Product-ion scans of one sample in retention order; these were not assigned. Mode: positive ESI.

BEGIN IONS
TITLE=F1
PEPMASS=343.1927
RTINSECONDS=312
153.056 100
251.089 99
212.133 83
161.067 82
165.097 81
278.106 77
321.180 74
137.056 72
197.084 70
204.094 70
233.075 70
205.087 68
277.148 67
160.055 65
264.037 65
207.165 64
242.287 64
182.992 63
303.105 63
240.111 60
305.911 60
310.173 60
END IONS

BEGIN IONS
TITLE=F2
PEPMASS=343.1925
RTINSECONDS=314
343.196 100
229.131 10
163.072 9
320.125 8
336.704 7
322.233 7
336.207 6
259.211 6
297.298 6
317.123 6
332.898 6
283.207 6
234.153 5
322.122 5
272.755 5
187.988 5
138.135 5
265.218 5
341.213 5
249.184 5
139.051 4
307.150 4
END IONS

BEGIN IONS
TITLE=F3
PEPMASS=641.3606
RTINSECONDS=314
641.364 100
597.328 10
565.760 8
577.915 8
532.432 7
519.778 7
580.146 7
596.871 7
293.194 7
318.113 7
639.273 7
413.923 6
206.140 6
396.829 6
216.070 6
560.809 6
488.814 6
310.835 6
487.917 6
568.257 6
401.234 6
437.200 6
END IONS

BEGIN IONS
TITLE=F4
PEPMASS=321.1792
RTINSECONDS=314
321.181 100
242.286 16
196.090 12
319.217 10
299.172 7
246.937 7
204.091 6
314.185 6
286.112 6
251.070 6
127.103 6
180.991 6
189.048 6
251.095 6
174.068 6
127.056 6
176.979 6
319.153 6
138.130 5
245.136 5
280.914 5
161.068 5
END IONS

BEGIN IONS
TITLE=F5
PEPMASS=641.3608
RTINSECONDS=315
641.369 100
215.070 5
638.609 5
560.918 5
604.446 5
496.154 5
349.034 5
552.854 5
528.870 5
441.246 4
561.969 4
299.908 4
468.317 4
485.208 4
598.340 4
526.863 4
595.753 4
376.236 4
421.227 4
551.021 4
576.174 4
597.348 4
END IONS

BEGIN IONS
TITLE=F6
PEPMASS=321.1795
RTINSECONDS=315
321.183 100
242.282 12
233.071 9
183.078 8
163.029 6
319.220 6
191.029 6
132.988 6
313.969 5
299.171 5
230.050 5
319.050 5
110.039 5
189.086 4
220.099 4
219.173 4
243.281 4
282.916 4
196.087 4
260.083 4
270.944 4
152.054 4
END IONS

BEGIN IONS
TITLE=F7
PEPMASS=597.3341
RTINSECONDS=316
597.340 100
551.002 6
594.359 6
446.457 6
346.858 6
321.683 5
282.915 5
479.791 5
265.977 5
437.399 5
416.981 5
136.998 5
343.243 5
227.146 4
541.883 4
553.509 4
592.284 4
310.979 4
436.817 4
553.314 4
499.814 4
464.817 4
END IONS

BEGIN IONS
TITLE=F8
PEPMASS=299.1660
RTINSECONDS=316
299.167 100
265.082 6
145.044 6
233.069 6
145.023 5
168.063 5
274.173 5
229.990 5
207.053 5
147.060 5
139.053 5
162.055 5
161.060 5
131.056 5
164.024 4
217.153 4
221.116 4
277.087 4
140.139 4
259.089 4
251.938 4
276.157 4
END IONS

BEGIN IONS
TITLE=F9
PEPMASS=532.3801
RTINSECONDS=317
532.381 100
515.360 40
516.363 37
517.350 15
221.143 14
121.063 13
530.299 13
385.243 12
516.426 12
199.093 12
404.870 12
243.127 11
403.237 11
231.050 11
303.132 10
367.873 10
402.902 10
439.984 10
463.998 10
119.053 10
252.991 10
493.303 10
END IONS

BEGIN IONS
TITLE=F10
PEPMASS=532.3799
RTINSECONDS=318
532.381 100
515.358 73
403.225 34
516.354 32
277.213 22
233.190 20
121.064 16
133.064 14
356.855 11
442.815 11
287.151 11
246.102 11
186.079 11
465.242 11
155.066 10
309.191 10
497.347 10
278.220 10
321.256 10
178.122 10
137.093 10
382.832 10
END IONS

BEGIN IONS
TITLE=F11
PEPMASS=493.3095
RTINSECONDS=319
493.315 100
381.197 4
155.063 3
259.113 2
170.096 2
418.067 2
219.140 2
171.059 2
443.183 2
378.890 2
200.100 2
355.875 2
188.097 2
217.094 2
422.228 2
462.763 2
234.000 2
417.135 2
375.851 2
319.751 2
327.851 2
467.090 2
END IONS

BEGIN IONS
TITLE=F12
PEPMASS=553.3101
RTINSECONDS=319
553.313 100
378.367 10
409.428 9
188.151 8
256.839 8
522.131 8
251.754 7
453.859 7
530.284 7
428.813 7
450.165 7
528.242 7
136.111 7
145.068 7
482.830 7
233.066 6
441.224 6
510.329 6
343.132 6
439.266 6
523.200 6
551.283 5
END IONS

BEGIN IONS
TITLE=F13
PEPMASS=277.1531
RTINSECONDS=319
277.156 100
189.042 14
120.083 8
249.237 7
152.060 7
163.034 7
88.124 6
103.021 6
120.046 6
108.085 6
230.929 6
195.080 5
251.068 5
232.050 5
257.107 5
261.220 5
194.893 5
233.073 5
177.056 5
237.113 5
244.068 5
215.067 5
END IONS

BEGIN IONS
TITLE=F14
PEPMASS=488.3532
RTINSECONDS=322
471.329 100
359.206 74
488.360 54
360.222 44
233.184 37
133.087 35
435.042 31
401.166 29
121.066 28
235.125 28
286.842 28
412.871 28
450.867 28
178.112 27
135.080 26
165.091 25
407.188 25
449.798 25
237.963 24
251.982 24
354.851 24
321.226 23
END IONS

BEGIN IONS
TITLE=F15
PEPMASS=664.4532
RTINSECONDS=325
661.444 100
662.447 67
259.208 53
609.230 53
584.242 48
571.273 41
585.806 41
234.193 40
660.085 40
274.922 39
277.215 38
402.291 38
661.513 37
476.171 36
451.251 35
549.274 34
349.171 33
648.421 33
542.277 32
244.127 31
260.208 31
382.930 31
END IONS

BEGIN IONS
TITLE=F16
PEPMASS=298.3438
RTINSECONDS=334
298.346 100
270.924 6
107.097 5
142.076 5
232.921 5
268.094 5
186.226 5
187.045 5
193.169 5
257.982 5
258.279 5
158.197 4
233.070 4
214.991 4
136.114 4
216.227 4
132.090 4
194.907 4
248.939 4
278.898 4
279.971 4
240.988 4
END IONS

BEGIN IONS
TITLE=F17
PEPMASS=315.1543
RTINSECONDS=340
315.157 100
313.180 10
235.158 8
260.189 7
255.144 7
205.126 7
275.073 7
239.032 6
198.960 6
133.075 6
299.205 6
119.084 6
227.137 6
300.087 6
141.097 5
236.075 5
217.960 5
286.909 5
311.091 5
299.157 5
204.122 4
207.032 4
END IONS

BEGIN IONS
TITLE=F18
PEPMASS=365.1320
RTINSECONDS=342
365.135 100
343.006 11
244.839 11
292.101 10
327.228 10
188.919 10
224.902 10
267.918 10
349.193 10
285.152 9
345.225 9
235.113 9
286.893 8
346.254 8
195.068 8
187.058 8
259.820 8
243.092 7
284.921 7
340.152 7
150.996 7
190.116 7
END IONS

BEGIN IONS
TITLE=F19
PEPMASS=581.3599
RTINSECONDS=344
581.365 100
305.174 12
560.541 7
259.125 6
416.279 6
578.700 6
308.989 5
362.946 5
293.170 5
433.214 5
236.978 5
475.134 5
574.327 5
333.116 4
430.910 4
473.786 4
487.486 4
295.164 4
511.688 4
561.168 4
427.837 4
526.370 4
END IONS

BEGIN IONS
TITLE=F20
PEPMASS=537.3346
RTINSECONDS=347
537.337 100
534.308 12
507.297 10
355.083 9
232.130 8
188.110 8
479.995 8
313.056 8
276.144 8
303.825 8
425.321 8
484.195 7
528.502 7
450.114 7
226.954 7
259.121 7
265.143 7
311.196 7
190.157 6
210.119 6
271.153 6
469.540 6
END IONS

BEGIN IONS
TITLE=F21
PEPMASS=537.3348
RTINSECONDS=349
537.337 100
534.308 12
507.303 12
507.504 10
535.290 9
177.114 8
535.831 7
378.847 7
127.040 7
171.059 6
247.206 6
210.114 6
249.137 6
476.292 6
518.811 6
200.124 6
454.478 6
515.286 6
235.131 6
456.811 6
340.920 6
344.036 6
END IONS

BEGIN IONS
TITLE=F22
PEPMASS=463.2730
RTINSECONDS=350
463.275 100
370.343 10
389.206 10
365.141 10
460.802 10
219.102 9
351.109 9
133.096 9
285.139 9
460.272 8
445.469 8
143.083 8
262.096 8
121.062 8
257.139 8
360.656 8
325.865 8
211.099 8
350.884 8
397.222 8
214.044 7
417.132 7
END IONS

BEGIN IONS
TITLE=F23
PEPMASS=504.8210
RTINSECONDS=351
372.160 100
243.151 85
147.074 79
221.137 76
397.956 76
264.088 75
375.165 75
464.350 74
177.117 71
188.105 69
214.125 69
481.235 68
127.148 64
360.191 64
321.137 62
451.213 62
165.086 61
226.116 61
371.154 61
440.873 61
476.883 61
155.100 60
END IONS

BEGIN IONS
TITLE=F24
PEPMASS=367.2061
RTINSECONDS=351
367.209 100
365.136 16
300.887 6
327.192 6
161.010 4
242.094 4
317.864 4
308.188 4
337.043 4
291.071 4
310.933 4
187.034 4
257.151 4
287.308 4
318.940 4
346.215 4
178.119 3
80.999 3
222.910 3
243.092 3
293.248 3
295.051 3
END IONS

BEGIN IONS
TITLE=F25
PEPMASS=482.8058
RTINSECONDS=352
482.812 100
133.083 86
391.971 86
121.068 81
480.329 65
159.074 60
432.307 58
165.094 56
412.240 56
411.727 54
369.929 52
219.140 50
413.283 50
204.108 49
399.239 49
474.309 49
244.155 48
422.883 47
424.267 47
347.177 46
161.101 45
461.720 45
END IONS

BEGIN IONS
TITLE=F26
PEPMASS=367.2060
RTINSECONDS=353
367.211 100
365.192 26
365.134 10
318.912 5
325.212 5
281.909 5
247.935 4
257.928 4
165.089 4
337.998 4
340.388 4
307.184 3
365.296 3
252.867 3
351.270 3
113.064 3
323.298 3
291.255 3
350.273 3
224.867 3
267.163 3
345.141 3
END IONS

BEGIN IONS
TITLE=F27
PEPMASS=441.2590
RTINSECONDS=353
441.264 100
166.090 11
221.134 10
133.085 9
162.971 9
371.159 8
155.100 8
294.139 8
353.224 8
234.000 8
149.099 8
374.922 8
438.745 8
435.218 8
377.752 7
438.244 7
162.912 7
165.086 7
237.858 7
199.106 7
341.119 7
386.056 7
END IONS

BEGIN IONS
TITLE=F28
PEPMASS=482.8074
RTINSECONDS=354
160.059 100
326.038 93
347.905 79
477.540 77
481.202 77
333.708 76
449.241 75
411.731 70
429.316 70
480.321 70
413.801 69
124.081 68
251.199 68
283.170 66
437.033 65
463.253 63
480.729 63
145.102 62
193.056 62
357.857 62
445.852 62
481.261 62
END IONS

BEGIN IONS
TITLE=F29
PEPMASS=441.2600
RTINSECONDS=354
441.264 100
438.259 10
165.087 9
438.763 9
210.120 7
365.944 7
367.705 6
199.129 6
398.739 6
372.172 6
221.138 6
378.736 6
280.897 6
361.935 6
378.229 6
287.176 6
332.996 6
327.160 5
380.850 5
240.246 5
439.275 5
133.085 5
END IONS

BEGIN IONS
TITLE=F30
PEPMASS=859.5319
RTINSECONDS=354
859.541 100
226.949 5
706.157 4
655.763 3
625.196 3
633.549 3
667.450 3
691.646 3
135.055 3
770.264 3
476.797 3
757.672 3
825.512 3
629.623 3
492.897 3
499.738 3
726.956 3
663.655 3
688.791 3
673.706 3
695.877 3
763.743 3
END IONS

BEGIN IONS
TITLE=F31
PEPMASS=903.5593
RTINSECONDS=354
903.565 100
720.728 7
601.240 5
657.706 5
739.058 5
770.010 5
802.679 5
863.836 5
362.927 5
422.850 5
699.662 5
769.391 5
895.849 5
708.661 5
709.992 5
755.209 5
760.814 5
846.475 5
363.261 5
544.834 5
800.814 5
END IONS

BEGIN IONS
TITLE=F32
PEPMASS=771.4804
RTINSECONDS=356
771.485 100
207.096 3
226.958 3
365.201 2
303.160 2
742.285 2
292.077 2
244.124 2
654.035 2
659.774 2
683.041 2
343.221 2
694.396 2
720.791 2
288.158 2
188.097 2
283.163 2
574.274 2
614.927 2
371.151 2
641.272 2
643.743 2
END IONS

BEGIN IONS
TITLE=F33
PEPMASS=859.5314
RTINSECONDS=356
859.538 100
669.842 3
731.690 3
772.667 3
754.311 3
855.597 3
609.731 2
230.908 2
373.013 2
711.657 2
723.385 2
230.104 2
607.046 2
781.066 2
580.251 2
665.219 2
857.576 2
265.176 2
732.848 2
492.821 2
590.851 2
727.776 2
END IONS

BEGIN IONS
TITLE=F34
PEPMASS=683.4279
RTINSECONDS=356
683.430 100
214.114 6
632.367 5
176.966 5
533.282 5
438.211 5
616.058 5
435.233 5
183.102 4
447.252 4
135.055 4
233.088 4
258.903 4
315.176 4
365.182 4
420.226 4
523.104 4
592.410 4
171.059 4
524.963 4
679.436 4
384.860 4
END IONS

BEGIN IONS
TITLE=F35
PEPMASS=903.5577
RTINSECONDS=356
903.564 100
606.374 9
718.453 9
625.738 8
565.399 7
160.198 7
721.962 7
408.860 6
315.141 6
599.723 6
371.205 6
777.188 6
790.925 6
713.187 6
806.602 6
770.926 6
826.781 6
843.084 6
900.587 6
670.646 6
771.451 6
710.796 5
END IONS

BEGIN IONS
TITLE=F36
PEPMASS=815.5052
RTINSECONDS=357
815.508 100
170.097 2
473.412 2
520.758 2
755.546 2
221.139 2
310.235 2
767.365 2
177.114 1
704.860 1
718.660 1
230.119 1
468.984 1
753.409 1
701.382 1
728.860 1
793.961 1
588.501 1
811.563 1
165.096 1
647.718 1
678.958 1
END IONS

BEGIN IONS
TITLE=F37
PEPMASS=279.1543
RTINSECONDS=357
279.155 100
149.022 18
180.951 8
253.827 7
277.137 6
277.206 6
170.986 5
153.111 5
210.056 5
161.088 4
172.115 4
243.111 4
213.913 4
261.275 4
224.094 4
148.121 4
221.089 4
245.216 4
197.075 4
251.012 4
END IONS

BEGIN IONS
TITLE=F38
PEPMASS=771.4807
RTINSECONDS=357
771.487 100
767.535 3
680.743 2
685.365 2
769.396 2
213.107 2
279.153 2
522.985 2
705.119 2
693.761 2
215.087 2
625.782 2
703.825 2
362.869 2
431.351 2
724.702 2
344.852 2
386.454 2
631.841 2
645.686 2
728.967 2
498.283 2
END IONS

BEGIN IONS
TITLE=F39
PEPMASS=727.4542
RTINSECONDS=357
727.457 100
375.196 3
287.147 3
248.217 3
615.800 2
199.097 2
556.396 2
332.172 2
579.354 2
463.254 2
223.174 2
425.226 2
226.948 2
612.821 2
637.300 2
642.370 2
275.199 2
641.343 2
655.904 2
349.137 2
725.366 2
345.181 2
END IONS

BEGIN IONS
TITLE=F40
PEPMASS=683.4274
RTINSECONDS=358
683.431 100
522.144 3
584.429 3
400.827 3
243.116 3
273.136 3
510.769 2
331.182 2
554.759 2
199.094 2
616.388 2
419.223 2
584.737 2
631.946 2
679.456 2
272.153 2
531.073 2
558.995 2
570.759 2
593.873 2
223.103 2
486.720 2
END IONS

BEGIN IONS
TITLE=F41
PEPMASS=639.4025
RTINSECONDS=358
639.408 100
420.263 6
243.122 5
155.070 5
139.074 4
171.064 4
380.235 4
366.735 4
365.334 4
392.016 4
221.041 3
437.186 3
504.795 3
567.302 3
636.678 3
461.300 3
273.149 3
574.779 3
419.859 3
548.131 3
387.234 3
END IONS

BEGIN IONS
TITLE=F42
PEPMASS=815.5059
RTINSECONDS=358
815.512 100
538.058 1
200.952 1
331.179 1
342.944 1
672.879 1
572.273 1
811.566 1
734.691 1
524.084 1
690.803 1
777.421 1
784.039 1
584.733 1
538.266 1
614.128 1
728.297 1
243.123 1
673.137 1
771.362 1
526.287 1
618.792 1
END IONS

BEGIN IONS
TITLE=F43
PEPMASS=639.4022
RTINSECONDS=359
639.407 100
363.154 6
490.275 5
475.962 4
287.149 4
333.207 4
279.162 4
610.823 4
333.152 3
433.006 3
513.273 3
525.086 3
580.788 3
633.719 3
223.095 3
637.763 3
464.899 3
572.344 3
510.999 3
563.328 3
442.161 3
561.313 3
END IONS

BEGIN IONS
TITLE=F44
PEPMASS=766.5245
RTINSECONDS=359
133.089 100
597.595 85
157.082 71
749.504 71
497.085 68
470.153 65
177.133 62
291.241 61
702.728 61
548.729 58
650.736 57
747.831 56
762.500 56
261.224 54
542.810 54
649.371 54
699.398 54
750.489 54
441.216 53
598.851 53
611.738 53
733.758 53
END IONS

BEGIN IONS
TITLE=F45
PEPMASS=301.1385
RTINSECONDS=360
301.140 100
259.274 11
245.082 9
299.360 8
234.994 7
299.198 7
237.104 7
298.070 7
206.072 6
299.161 6
272.232 6
299.078 6
118.922 6
179.957 6
199.989 6
283.103 6
285.220 5
230.219 5
270.858 5
202.151 5
END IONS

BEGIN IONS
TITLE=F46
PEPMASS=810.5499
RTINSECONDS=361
810.557 100
793.529 38
573.740 28
478.280 26
291.248 25
247.209 24
599.250 24
701.378 24
747.212 23
209.114 22
490.959 22
710.240 22
745.472 22
361.181 21
680.038 21
664.696 20
736.720 20
748.676 20
263.978 19
617.867 19
749.673 19
702.343 19
END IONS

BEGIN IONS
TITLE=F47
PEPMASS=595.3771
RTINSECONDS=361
595.381 100
315.152 5
361.140 5
469.236 5
302.149 4
491.546 4
563.891 4
509.269 4
319.157 4
542.268 4
575.530 3
495.361 3
366.210 3
455.188 3
528.303 3
155.023 3
171.179 3
264.826 3
282.146 3
288.125 3
537.944 3
575.391 3
END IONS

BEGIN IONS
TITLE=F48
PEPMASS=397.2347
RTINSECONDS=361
397.239 100
395.234 12
394.236 10
233.873 7
194.938 6
268.209 6
339.368 6
141.046 6
380.978 6
384.193 6
312.962 5
152.059 5
316.957 5
301.133 5
165.091 5
218.893 5
113.060 5
283.271 5
327.398 5
321.230 5
391.208 5
394.732 5
END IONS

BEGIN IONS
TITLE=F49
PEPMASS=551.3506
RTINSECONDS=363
551.352 100
199.098 10
126.062 6
380.236 6
411.933 6
394.158 5
156.091 5
283.056 5
307.207 5
479.261 5
537.016 5
507.061 5
367.251 5
418.887 5
398.925 4
471.259 4
186.096 4
239.128 4
297.222 4
185.068 4
287.176 4
465.251 4
END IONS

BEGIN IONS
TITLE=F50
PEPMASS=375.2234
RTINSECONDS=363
375.224 100
372.718 17
234.080 13
372.214 12
373.226 11
372.330 9
301.143 8
152.059 8
333.062 8
343.737 8
153.062 7
316.896 7
149.007 7
257.142 7
295.259 7
121.063 7
353.918 7
249.216 7
251.082 7
252.943 7
139.044 6
239.137 6
END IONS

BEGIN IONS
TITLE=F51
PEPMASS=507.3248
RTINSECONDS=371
507.328 100
421.217 19
381.188 10
171.060 9
396.021 6
232.095 5
442.463 5
205.135 5
386.068 5
162.940 5
464.830 4
485.756 4
157.092 4
156.073 4
158.961 4
200.096 4
260.122 4
259.121 4
319.036 4
263.122 4
287.990 4
315.894 4
END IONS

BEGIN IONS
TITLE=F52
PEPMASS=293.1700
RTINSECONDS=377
293.172 100
158.967 12
181.050 9
238.113 8
123.088 6
199.069 6
283.914 6
237.112 6
249.178 6
291.081 6
182.038 5
272.051 5
160.132 5
149.021 5
262.119 5
273.215 5
275.922 5
265.130 4
222.942 4
105.069 4
139.037 4
247.065 4
END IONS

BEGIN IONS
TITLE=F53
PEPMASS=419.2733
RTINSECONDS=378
419.276 100
368.900 4
363.135 4
271.127 4
293.134 4
272.932 3
292.125 3
386.380 3
305.897 3
161.131 3
296.149 3
396.892 3
174.899 3
248.120 3
417.294 3
193.081 3
240.922 3
327.880 3
331.962 3
400.740 3
178.122 3
333.170 3
END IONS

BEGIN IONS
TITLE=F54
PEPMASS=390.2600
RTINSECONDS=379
315.193 100
390.258 16
279.153 10
206.967 7
219.185 7
327.913 7
231.932 7
316.198 7
363.078 7
287.141 7
388.206 7
83.003 6
153.067 6
280.017 6
101.004 6
160.990 6
233.030 6
239.014 6
333.930 6
323.130 5
190.935 5
232.899 5
END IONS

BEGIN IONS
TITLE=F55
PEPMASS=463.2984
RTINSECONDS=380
463.305 100
461.262 22
377.199 11
385.169 10
211.001 8
460.269 8
292.151 8
251.130 7
461.302 7
199.091 7
188.056 7
318.201 7
111.044 7
382.950 6
314.181 6
380.166 6
365.122 6
460.186 6
123.086 6
324.889 6
407.253 6
133.087 6
END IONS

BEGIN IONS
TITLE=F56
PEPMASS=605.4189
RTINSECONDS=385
605.422 100
293.173 14
333.196 10
546.767 10
332.288 9
522.813 9
238.177 9
266.217 9
267.163 9
288.926 9
534.804 9
563.092 9
543.306 8
602.492 8
335.118 8
338.118 8
321.219 8
544.754 8
295.177 8
477.287 8
478.771 8
315.197 7
END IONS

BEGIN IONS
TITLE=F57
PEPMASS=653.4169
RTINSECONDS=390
653.423 100
379.206 21
118.985 10
229.109 10
386.233 9
535.081 9
537.763 9
584.565 9
381.328 9
127.038 9
595.398 9
243.093 9
258.142 9
419.309 8
556.298 8
575.730 8
532.809 8
370.891 7
472.149 7
405.223 7
475.112 7
609.530 7
END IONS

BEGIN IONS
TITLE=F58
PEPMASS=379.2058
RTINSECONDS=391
379.210 100
293.175 10
270.311 6
267.092 5
292.121 5
125.058 4
345.906 4
199.100 4
170.968 4
319.182 4
127.085 4
325.915 4
286.872 4
377.274 4
181.083 3
269.079 3
314.096 3
157.012 3
261.153 3
363.112 3
107.994 3
376.901 3
END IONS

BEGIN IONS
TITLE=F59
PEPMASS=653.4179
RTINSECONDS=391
653.422 100
380.219 13
379.208 10
650.446 8
618.356 7
619.411 7
293.159 7
417.505 6
135.052 6
381.253 6
315.148 6
568.261 6
385.227 6
281.094 6
125.058 5
301.844 5
563.810 5
568.863 5
267.085 5
370.840 5
126.064 5
214.111 5
END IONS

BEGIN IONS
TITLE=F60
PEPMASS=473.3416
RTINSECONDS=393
473.342 100
293.173 15
470.789 13
393.075 11
192.097 9
419.785 9
471.310 8
414.890 7
446.284 7
304.249 7
382.128 7
447.197 7
382.968 7
274.888 7
283.160 6
470.282 5
END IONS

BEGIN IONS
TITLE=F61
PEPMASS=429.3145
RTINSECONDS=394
429.318 100
226.949 17
426.258 13
121.101 9
121.076 9
138.029 8
348.714 8
366.873 8
427.775 7
287.149 7
315.203 7
158.962 7
355.155 7
426.762 7
180.898 7
427.269 7
233.060 7
324.337 7
355.871 7
316.163 6
288.916 6
391.247 6
END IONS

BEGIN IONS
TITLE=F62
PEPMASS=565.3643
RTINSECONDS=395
293.172 100
565.370 53
294.175 18
295.182 7
354.191 7
226.946 6
170.098 5
294.063 5
133.919 5
562.398 4
480.031 4
362.923 4
296.176 4
148.116 4
563.347 4
265.977 4
465.079 4
562.304 4
157.097 4
398.667 4
419.248 4
402.842 4
END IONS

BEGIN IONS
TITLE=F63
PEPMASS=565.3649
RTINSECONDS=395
293.172 100
565.368 81
294.177 23
295.177 12
181.059 7
293.348 7
562.393 7
188.069 7
469.230 7
205.076 6
303.142 6
103.029 6
251.142 6
297.181 6
295.224 5
287.156 5
292.904 5
296.195 5
419.223 5
478.462 5
352.878 5
285.142 5
END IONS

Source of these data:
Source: Cyanobacteria
Instrument: maXis
Preparation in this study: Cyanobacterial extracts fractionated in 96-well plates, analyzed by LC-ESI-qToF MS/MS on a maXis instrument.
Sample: method: LC-ESI-qToF MS/MS, maXis
Dataset: Cyanobacteria
